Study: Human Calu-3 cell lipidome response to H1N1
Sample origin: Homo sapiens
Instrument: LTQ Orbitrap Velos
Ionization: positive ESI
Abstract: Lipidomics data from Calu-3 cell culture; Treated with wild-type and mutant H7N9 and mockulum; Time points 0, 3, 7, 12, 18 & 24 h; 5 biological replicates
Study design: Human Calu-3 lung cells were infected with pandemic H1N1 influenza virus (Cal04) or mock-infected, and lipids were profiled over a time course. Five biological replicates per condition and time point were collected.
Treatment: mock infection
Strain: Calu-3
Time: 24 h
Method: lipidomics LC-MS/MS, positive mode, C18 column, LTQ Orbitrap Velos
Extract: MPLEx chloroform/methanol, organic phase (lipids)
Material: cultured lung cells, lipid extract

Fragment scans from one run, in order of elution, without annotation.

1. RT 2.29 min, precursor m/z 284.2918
267.197, 999; 266.144, 660; 249.140, 247; 239.185, 231; 248.247, 174
177.039, 122; 252.006, 117; 243.899, 109; 222.990, 101; 206.987, 63
213.139, 54; 199.004, 53; 185.146, 45; 134.013, 44

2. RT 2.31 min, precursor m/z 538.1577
521.086, 999; 505.113, 309; 283.059, 137; 281.059, 98; 519.963, 66
282.021, 45; 474.867, 36; 478.228, 29; 494.847, 24

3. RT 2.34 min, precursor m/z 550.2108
533.144, 999; 221.002, 419; 369.093, 191; 295.163, 181; 443.157, 172
531.967, 146; 505.865, 109; 488.011, 74; 527.763, 56; 489.900, 38
506.891, 36; 450.095, 36; 442.202, 34; 513.947, 33

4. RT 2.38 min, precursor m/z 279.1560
204.988, 999; 148.989, 173; 261.176, 150; 167.005, 88; 237.915, 73
243.156, 56; 235.051, 39; 218.914, 27; 223.104, 26; 237.058, 21

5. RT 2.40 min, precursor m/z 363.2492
247.158, 999; 265.158, 290; 149.075, 234; 345.128, 185; 346.008, 48
303.132, 46; 322.735, 44; 300.891, 33; 328.037, 32; 321.082, 25
327.196, 21

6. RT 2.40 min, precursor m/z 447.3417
407.784, 999; 358.895, 426; 417.780, 202; 356.897, 181; 149.022, 169
179.033, 164; 318.853, 150; 316.854, 75; 389.775, 73; 181.032, 40
138.991, 37; 373.001, 35; 349.736, 31; 436.213, 30

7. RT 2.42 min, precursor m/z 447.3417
289.163, 999; 307.156, 711; 141.086, 460; 431.168, 412; 430.523, 163
149.067, 117; 405.986, 109; 386.937, 71; 428.787, 62; 384.304, 54
387.768, 54; 411.075, 48; 243.014, 47; 343.273, 47

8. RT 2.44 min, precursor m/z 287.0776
177.052, 999; 269.287, 121; 270.280, 111; 231.120, 106; 246.000, 41
224.871, 37; 99.007, 32; 259.840, 30; 243.140, 28; 255.166, 26
242.031, 26; 186.997, 23; 109.063, 21; 169.074, 21

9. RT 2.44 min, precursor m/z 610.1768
355.066, 999; 285.006, 808; 221.081, 587; 149.043, 423; 281.048, 350
299.058, 323; 239.092, 219; 400.978, 219; 266.995, 190; 418.989, 169
344.972, 118; 415.033, 86; 167.054, 70; 225.039, 52

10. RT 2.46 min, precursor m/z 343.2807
320.850, 999; 330.846, 253; 316.854, 154; 240.229, 129; 229.921, 121
319.855, 112; 318.853, 63; 279.975, 51; 329.849, 45; 326.851, 43
231.918, 38; 280.807, 36; 302.842, 35; 138.992, 31

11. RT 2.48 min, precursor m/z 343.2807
231.096, 999; 119.033, 394; 240.265, 394; 324.992, 247; 243.148, 226
326.237, 111; 283.005, 106; 308.199, 97; 302.217, 91; 100.987, 88
302.954, 73; 299.897, 69; 199.059, 66; 301.194, 62

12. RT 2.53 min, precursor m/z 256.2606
239.146, 999; 238.176, 785; 214.974, 456; 220.245, 396; 215.876, 245
197.149, 217; 200.055, 113; 210.017, 106; 125.119, 106; 214.108, 100
221.246, 91; 144.190, 91; 138.092, 80; 229.936, 78
